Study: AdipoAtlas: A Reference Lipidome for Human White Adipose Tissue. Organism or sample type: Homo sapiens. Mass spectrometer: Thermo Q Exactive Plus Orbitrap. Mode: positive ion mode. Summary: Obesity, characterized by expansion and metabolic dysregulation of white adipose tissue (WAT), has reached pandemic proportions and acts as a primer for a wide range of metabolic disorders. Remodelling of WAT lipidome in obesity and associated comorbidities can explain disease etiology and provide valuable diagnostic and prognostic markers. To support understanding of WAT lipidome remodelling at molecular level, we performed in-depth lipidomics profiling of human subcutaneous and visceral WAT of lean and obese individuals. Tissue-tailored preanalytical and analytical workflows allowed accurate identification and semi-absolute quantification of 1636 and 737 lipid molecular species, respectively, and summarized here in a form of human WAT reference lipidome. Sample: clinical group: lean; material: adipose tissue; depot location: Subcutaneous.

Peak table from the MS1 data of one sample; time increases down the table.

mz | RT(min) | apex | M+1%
811.620 | 22.50 | 1.0e6 | 54
795.646 | 22.52 | 3.1e6 | 47
790.691 | 22.52 | 2.9e6 | 54
770.634 | 22.53 | 1.3e6 | -
141.000 | 22.55 | 5.6e6 | -
805.706 | 22.58 | 2.9e6 | 57
821.662 | 22.58 | 2.2e6 | 55
125.986 | 22.58 | 8.5e5 | -
827.688 | 22.58 | 7.3e5 | -
171.138 | 22.58 | 5.7e5 | -
838.640 | 22.58 | 5.2e5 | -
214.095 | 22.60 | 1.5e6 | -
177.055 | 22.61 | 3.5e6 | -
403.357 | 22.61 | 7.2e5 | -
214.084 | 22.62 | 1.9e6 | -
816.706 | 22.65 | 2.2e6 | 51
837.636 | 22.65 | 7.2e5 | -
125.986 | 22.66 | 9.3e5 | -
118.065 | 22.67 | 1.9e6 | -
842.722 | 22.68 | 1.4e6 | 58
847.678 | 22.68 | 1.4e6 | 61
863.652 | 22.68 | 5.0e5 | 68
141.000 | 22.72 | 5.4e6 | -
210.058 | 22.73 | 9.8e5 | -
214.084 | 22.75 | 2.0e6 | -
177.055 | 22.77 | 3.4e6 | -
102.092 | 22.77 | 3.3e6 | -
223.096 | 22.77 | 1.8e6 | -
189.097 | 22.79 | 6.3e5 | -
102.128 | 22.79 | 6.0e5 | -
880.717 | 22.79 | 5.8e5 | -
226.951 | 22.80 | 4.3e6 | -
362.926 | 22.80 | 8.8e5 | -
160.023 | 22.80 | 8.6e5 | -
146.980 | 22.81 | 2.3e6 | -
159.030 | 22.81 | 1.2e6 | -
121.122 | 22.84 | 1.6e6 | -
591.496 | 22.84 | 8.8e5 | 34
899.767 | 22.84 | 8.4e5 | 56
236.071 | 22.86 | 2.3e6 | 11
158.964 | 22.86 | 1.1e6 | -
252.045 | 22.87 | 6.1e5 | -
216.923 | 22.88 | 1.1e6 | -
672.595 | 22.89 | 1.1e6 | 39
430.914 | 22.89 | 8.5e5 | -
114.092 | 22.90 | 1.9e6 | -
214.084 | 22.91 | 1.9e6 | -
677.551 | 22.91 | 9.1e5 | 43
226.951 | 22.92 | 4.2e6 | -
214.095 | 22.92 | 1.8e6 | 10
873.693 | 22.94 | 8.1e5 | 56
869.741 | 22.94 | 5.3e5 | -
171.149 | 22.95 | 8.3e5 | -
141.000 | 22.96 | 5.4e6 | -
159.030 | 22.96 | 1.2e6 | -
214.084 | 22.97 | 1.8e6 | -
223.096 | 22.97 | 1.7e6 | -
868.738 | 22.99 | 8.1e5 | -
279.159 | 23.01 | 1.0e6 | -
771.646 | 23.06 | 4.0e6 | 49
813.636 | 23.06 | 1.5e6 | 61
787.620 | 23.06 | 8.1e5 | 48
740.676 | 23.07 | 2.5e6 | 47
839.652 | 23.07 | 1.9e6 | -
825.684 | 23.07 | 1.4e6 | 22
745.631 | 23.07 | 7.5e5 | 49
215.089 | 23.09 | 1.9e6 | -
214.095 | 23.09 | 1.8e6 | -
149.023 | 23.11 | 3.0e6 | -
121.122 | 23.11 | 1.6e6 | -
849.693 | 23.12 | 5.3e6 | 60
824.681 | 23.12 | 5.0e6 | -
820.728 | 23.12 | 3.8e6 | 19
840.655 | 23.12 | 1.1e6 | -
284.295 | 23.13 | 6.1e5 | -
160.023 | 23.15 | 8.4e5 | -
141.000 | 23.16 | 5.4e6 | -
103.956 | 23.16 | 6.7e5 | -
865.667 | 23.18 | 1.3e6 | -
851.700 | 23.18 | 9.1e5 | -
114.092 | 23.19 | 1.8e6 | -
141.000 | 23.21 | 5.3e6 | -
160.023 | 23.21 | 7.8e5 | -
804.779 | 23.21 | 6.9e5 | 50
159.030 | 23.22 | 1.3e6 | -
125.986 | 23.22 | 7.1e5 | -
214.084 | 23.23 | 2.2e6 | -
870.754 | 23.24 | 6.0e6 | 64
891.683 | 23.24 | 1.1e6 | 58
866.671 | 23.24 | 7.3e5 | -
141.000 | 23.29 | 5.7e6 | -
876.712 | 23.29 | 2.2e6 | 32
212.074 | 23.30 | 2.5e6 | -
214.095 | 23.30 | 1.5e6 | -
214.084 | 23.31 | 2.1e6 | -
145.017 | 23.31 | 6.3e5 | -
875.709 | 23.32 | 3.6e6 | -
901.725 | 23.32 | 2.5e6 | 65
894.754 | 23.32 | 1.2e6 | 62
896.769 | 23.33 | 4.4e6 | 64
780.707 | 23.33 | 1.0e6 | 51
899.709 | 23.33 | 7.2e5 | 66
785.662 | 23.34 | 5.4e5 | 54
806.722 | 23.35 | 2.2e6 | 52
121.122 | 23.35 | 1.8e6 | -
832.738 | 23.35 | 1.7e6 | 55
812.681 | 23.35 | 7.6e5 | -
811.678 | 23.37 | 1.1e6 | -
920.769 | 23.37 | 9.7e5 | 63
338.341 | 23.37 | 8.2e5 | -
917.699 | 23.37 | 7.1e5 | -
838.697 | 23.37 | 6.1e5 | 25
946.785 | 23.37 | 5.4e5 | 69
214.085 | 23.38 | 1.4e6 | -
925.725 | 23.38 | 5.9e5 | -
121.122 | 23.40 | 1.9e6 | -
837.694 | 23.40 | 9.3e5 | -
214.095 | 23.41 | 1.5e6 | -
160.023 | 23.43 | 7.4e5 | -
927.740 | 23.45 | 7.8e5 | -
863.709 | 23.45 | 5.5e5 | 57
158.964 | 23.46 | 9.6e5 | -
705.582 | 23.49 | 8.2e5 | 50
160.023 | 23.50 | 8.8e5 | -
858.753 | 23.51 | 8.2e5 | 63
683.600 | 23.51 | 5.0e5 | 48
700.626 | 23.52 | 2.6e6 | 44
149.023 | 23.53 | 2.6e6 | -
214.095 | 23.54 | 1.8e6 | -
215.089 | 23.55 | 2.0e6 | -
118.065 | 23.55 | 1.8e6 | -
924.791 | 23.55 | 5.2e5 | -
160.023 | 23.58 | 8.5e5 | -
922.785 | 23.59 | 2.7e6 | 65
800.681 | 23.59 | 1.6e6 | -
841.667 | 23.59 | 1.3e6 | 57
215.095 | 23.61 | 5.5e5 | -
214.084 | 23.62 | 2.0e6 | -
801.684 | 23.62 | 5.6e5 | 21
214.098 | 23.63 | 5.2e5 | -
799.678 | 23.66 | 2.4e6 | -
768.707 | 23.67 | 5.6e6 | 59
867.683 | 23.67 | 1.8e6 | 54
523.472 | 23.67 | 6.2e5 | 53
177.055 | 23.69 | 2.4e6 | -
212.074 | 23.69 | 2.3e6 | -
118.065 | 23.71 | 1.6e6 | -
919.715 | 23.72 | 9.0e5 | 56
903.740 | 23.73 | 4.8e6 | 54
893.699 | 23.73 | 1.5e6 | -
215.089 | 23.75 | 2.0e6 | -
118.065 | 23.76 | 1.6e6 | -
160.023 | 23.80 | 8.7e5 | -
894.702 | 23.80 | 8.4e5 | -
159.030 | 23.81 | 1.3e6 | -
948.800 | 23.81 | 1.0e6 | 72
102.092 | 23.82 | 3.1e6 | -
214.084 | 23.82 | 2.1e6 | -
149.023 | 23.83 | 2.5e6 | -
922.785 | 23.84 | 3.6e6 | 62
927.740 | 23.84 | 1.3e6 | 74
860.769 | 23.85 | 4.9e6 | 64
808.738 | 23.85 | 3.1e6 | 53
839.709 | 23.85 | 1.9e6 | 59
813.694 | 23.85 | 8.7e5 | -
118.065 | 23.86 | 1.6e6 | -
141.000 | 23.88 | 5.6e6 | -
886.785 | 23.90 | 1.8e6 | 70
159.011 | 23.91 | 3.1e6 | -
891.740 | 23.92 | 9.1e5 | 49
216.923 | 23.92 | 7.3e5 | -
782.722 | 23.92 | 7.1e5 | 59
430.913 | 23.92 | 6.5e5 | -
288.922 | 23.92 | 6.0e5 | -
865.725 | 23.93 | 1.6e6 | 64
362.926 | 23.93 | 6.7e5 | -
226.951 | 23.94 | 3.7e6 | -
146.980 | 23.94 | 1.4e6 | -
121.122 | 23.94 | 1.8e6 | -
177.055 | 23.96 | 3.0e6 | -
929.756 | 23.96 | 2.7e6 | -
212.074 | 23.96 | 2.4e6 | -
950.816 | 23.96 | 1.7e6 | 61
955.771 | 23.96 | 6.4e5 | 76
931.762 | 23.96 | 5.5e5 | 25
114.092 | 23.97 | 1.5e6 | -
945.730 | 23.99 | 5.9e5 | -
214.084 | 24.00 | 1.8e6 | -
930.759 | 24.00 | 1.8e6 | -
214.095 | 24.02 | 1.9e6 | 9
874.829 | 24.06 | 5.2e5 | 65
160.023 | 24.07 | 9.0e5 | -
141.000 | 24.07 | 5.2e6 | -
921.710 | 24.07 | 5.6e5 | 59
869.698 | 24.08 | 1.6e6 | 51
603.534 | 24.09 | 5.2e5 | -
100.087 | 24.10 | 2.5e6 | -
100.199 | 24.10 | 1.5e6 | -
215.095 | 24.10 | 5.4e5 | -
849.814 | 24.10 | 5.2e5 | -
144.982 | 24.11 | 2.1e6 | -
159.030 | 24.11 | 1.3e6 | -
118.065 | 24.12 | 1.8e6 | -
855.731 | 24.12 | 1.7e6 | -
575.503 | 24.12 | 1.6e6 | 25
550.490 | 24.12 | 5.1e5 | -
878.797 | 24.13 | 1.2e6 | -
874.829 | 24.13 | 9.4e5 | -
577.519 | 24.13 | 8.2e5 | -
100.199 | 24.14 | 2.0e6 | -
100.087 | 24.14 | 1.5e6 | 9
100.198 | 24.14 | 8.0e5 | -
214.085 | 24.15 | 1.5e6 | -
829.715 | 24.15 | 5.8e5 | -
849.730 | 24.15 | 5.2e5 | -
100.088 | 24.16 | 3.9e6 | -
906.759 | 24.16 | 3.5e6 | 33
827.709 | 24.16 | 3.2e6 | -
549.487 | 24.16 | 1.8e6 | -
846.754 | 24.16 | 8.0e5 | -
601.518 | 24.16 | 6.8e5 | 50
100.311 | 24.16 | 6.6e5 | -
820.737 | 24.16 | 5.8e5 | -
875.833 | 24.17 | 5.9e5 | -
905.756 | 24.20 | 4.7e6 | -
523.472 | 24.20 | 1.0e6 | 23
103.112 | 24.20 | 5.4e5 | -
843.682 | 24.20 | 5.0e5 | 64
100.088 | 24.20 | 3.3e6 | -
159.030 | 24.20 | 1.1e6 | -
926.816 | 24.23 | 4.4e6 | 62
828.712 | 24.23 | 1.8e6 | -
874.829 | 24.23 | 9.6e5 | -
801.694 | 24.23 | 5.2e5 | -
177.055 | 24.24 | 2.5e6 | -
895.714 | 24.24 | 1.9e6 | 66
947.727 | 24.24 | 5.8e5 | 74
141.000 | 24.26 | 5.2e6 | -
214.084 | 24.27 | 2.0e6 | -
141.000 | 24.29 | 5.4e6 | -
921.730 | 24.32 | 7.1e5 | 71
810.754 | 24.34 | 9.7e5 | -
121.122 | 24.37 | 1.9e6 | -
952.832 | 24.37 | 1.7e6 | 69
214.098 | 24.38 | 5.6e5 | -
177.055 | 24.39 | 2.7e6 | -
893.756 | 24.39 | 1.8e6 | 60
199.189 | 24.39 | 1.7e6 | -
118.065 | 24.39 | 1.6e6 | -
958.791 | 24.39 | 5.6e5 | -
141.000 | 24.40 | 5.4e6 | -
160.023 | 24.40 | 8.7e5 | -
177.055 | 24.41 | 2.8e6 | -
214.084 | 24.41 | 2.2e6 | -
159.030 | 24.41 | 1.2e6 | 8
957.787 | 24.41 | 6.1e5 | -
214.095 | 24.44 | 1.7e6 | -
146.980 | 24.44 | 1.5e6 | -
226.951 | 24.45 | 3.6e6 | -
121.122 | 24.45 | 1.9e6 | -
836.769 | 24.45 | 4.9e6 | 60
867.740 | 24.45 | 3.5e6 | 57
931.772 | 24.45 | 1.8e6 | 63
928.823 | 24.45 | 9.8e5 | -
883.714 | 24.45 | 8.4e5 | -
914.816 | 24.45 | 6.1e5 | 79
841.725 | 24.46 | 1.6e6 | 68
236.071 | 24.48 | 1.9e6 | -
362.926 | 24.48 | 8.1e5 | -
430.914 | 24.48 | 7.8e5 | -
159.011 | 24.49 | 3.1e6 | -
177.055 | 24.49 | 3.0e6 | -
149.023 | 24.49 | 2.5e6 | -
223.096 | 24.49 | 1.5e6 | -
226.951 | 24.50 | 3.7e6 | -
118.065 | 24.50 | 1.7e6 | -
158.964 | 24.50 | 9.3e5 | -
216.923 | 24.50 | 8.7e5 | -
144.982 | 24.51 | 3.2e6 | -
284.295 | 24.52 | 5.2e5 | -
103.956 | 24.52 | 5.4e5 | -
288.922 | 24.53 | 6.4e5 | -
811.757 | 24.54 | 5.4e5 | 33
102.092 | 24.55 | 3.0e6 | -
212.074 | 24.57 | 2.4e6 | -
159.030 | 24.57 | 1.2e6 | -
923.745 | 24.58 | 2.4e6 | 64
218.084 | 24.58 | 7.1e5 | -
149.023 | 24.60 | 2.3e6 | -
215.089 | 24.60 | 1.9e6 | -
118.065 | 24.60 | 1.6e6 | -
910.781 | 24.62 | 2.2e6 | 46
100.422 | 24.62 | 1.2e6 | -
931.850 | 24.62 | 7.3e5 | -
975.759 | 24.62 | 6.0e5 | 61
926.756 | 24.62 | 5.6e5 | -
121.122 | 24.63 | 2.0e6 | -
876.842 | 24.65 | 7.7e5 | -
141.000 | 24.66 | 5.8e6 | -
100.312 | 24.67 | 5.7e6 | 22
100.311 | 24.67 | 2.3e6 | 18
144.982 | 24.67 | 2.0e6 | -
877.848 | 24.67 | 7.1e5 | -
219.198 | 24.67 | 5.2e5 | 29
100.423 | 24.68 | 3.6e6 | 15
100.422 | 24.68 | 1.4e6 | 15
100.535 | 24.68 | 1.2e6 | 15
928.831 | 24.69 | 5.8e6 | 61
603.534 | 24.69 | 2.4e6 | 35
898.733 | 24.69 | 1.3e6 | -
160.023 | 24.69 | 9.6e5 | -
950.746 | 24.69 | 5.7e5 | 44
100.076 | 24.70 | 5.7e6 | -
214.095 | 24.70 | 1.5e6 | -
118.065 | 24.71 | 1.6e6 | -
144.982 | 24.71 | 2.3e6 | -
930.841 | 24.73 | 1.6e6 | -
214.084 | 24.74 | 2.1e6 | -
577.518 | 24.76 | 2.5e6 | 40
884.765 | 24.77 | 5.8e5 | -
897.730 | 24.78 | 2.0e6 | -
100.423 | 24.78 | 1.5e6 | -
949.742 | 24.78 | 8.4e5 | -
196.170 | 24.79 | 5.8e5 | -
212.074 | 24.81 | 2.2e6 | -
214.085 | 24.81 | 1.5e6 | -
551.503 | 24.81 | 7.3e5 | -
159.011 | 24.82 | 2.8e6 | -
214.095 | 24.82 | 1.7e6 | -
233.112 | 24.82 | 5.4e5 | -
118.065 | 24.83 | 1.5e6 | -
855.740 | 24.84 | 4.8e6 | 52
871.714 | 24.84 | 8.1e5 | 66
177.055 | 24.84 | 2.5e6 | -
149.023 | 24.84 | 2.2e6 | -
141.000 | 24.85 | 5.6e6 | -
827.779 | 24.85 | 2.5e6 | 47
118.065 | 24.87 | 1.5e6 | -
215.095 | 24.87 | 6.3e5 | -
830.728 | 24.90 | 5.5e5 | -
121.122 | 24.94 | 1.7e6 | -
864.801 | 24.95 | 2.3e6 | -
829.725 | 24.95 | 1.4e6 | -
215.089 | 24.96 | 2.0e6 | -
119.086 | 24.96 | 5.1e5 | -
118.065 | 24.97 | 1.6e6 | -
865.804 | 24.99 | 1.4e6 | -
916.832 | 24.99 | 1.3e6 | 65
921.787 | 24.99 | 6.4e5 | 64
933.787 | 24.99 | 5.3e5 | 72
838.785 | 24.99 | 5.1e5 | 56
890.816 | 25.00 | 4.1e6 | 60
141.000 | 25.01 | 5.5e6 | -
177.055 | 25.02 | 3.0e6 | -
160.023 | 25.02 | 8.7e5 | -
232.119 | 25.03 | 1.1e6 | -
141.000 | 25.05 | 5.5e6 | -
214.084 | 25.05 | 2.0e6 | -
149.023 | 25.06 | 2.5e6 | -
118.065 | 25.06 | 1.7e6 | -
146.980 | 25.06 | 1.6e6 | -
158.964 | 25.06 | 1.0e6 | -
895.772 | 25.07 | 2.1e6 | 67
121.123 | 25.07 | 2.0e6 | -
199.189 | 25.07 | 1.8e6 | -
892.822 | 25.07 | 7.4e5 | 31
911.746 | 25.07 | 6.1e5 | 65
114.092 | 25.08 | 1.5e6 | -
145.017 | 25.09 | 7.1e5 | -
870.759 | 25.10 | 8.0e5 | -
141.000 | 25.13 | 6.0e6 | -
177.055 | 25.13 | 3.0e6 | -
214.095 | 25.13 | 1.6e6 | -
159.030 | 25.13 | 1.3e6 | -
214.085 | 25.14 | 2.4e6 | -
118.065 | 25.14 | 1.7e6 | -
102.128 | 25.14 | 5.7e5 | -
252.045 | 25.14 | 5.0e5 | -
869.756 | 25.16 | 1.4e6 | -
214.085 | 25.16 | 2.4e6 | -
121.122 | 25.16 | 1.7e6 | -
216.923 | 25.17 | 9.5e5 | -
102.092 | 25.19 | 3.8e6 | -
369.351 | 25.19 | 5.4e5 | 23
591.496 | 25.19 | 5.4e5 | 38
212.074 | 25.21 | 2.5e6 | -
145.017 | 25.24 | 6.7e5 | -
102.128 | 25.24 | 5.3e5 | -
146.980 | 25.25 | 1.5e6 | -
951.777 | 25.26 | 1.3e6 | -
149.023 | 25.27 | 2.8e6 | -
223.096 | 25.27 | 1.6e6 | -
937.810 | 25.27 | 9.7e5 | -
146.980 | 25.28 | 1.7e6 | -
935.803 | 25.29 | 4.3e6 | 67
121.123 | 25.29 | 2.1e6 | -
952.780 | 25.29 | 9.5e5 | 34
145.017 | 25.33 | 6.7e5 | -
141.000 | 25.35 | 5.5e6 | -
118.065 | 25.35 | 1.5e6 | -
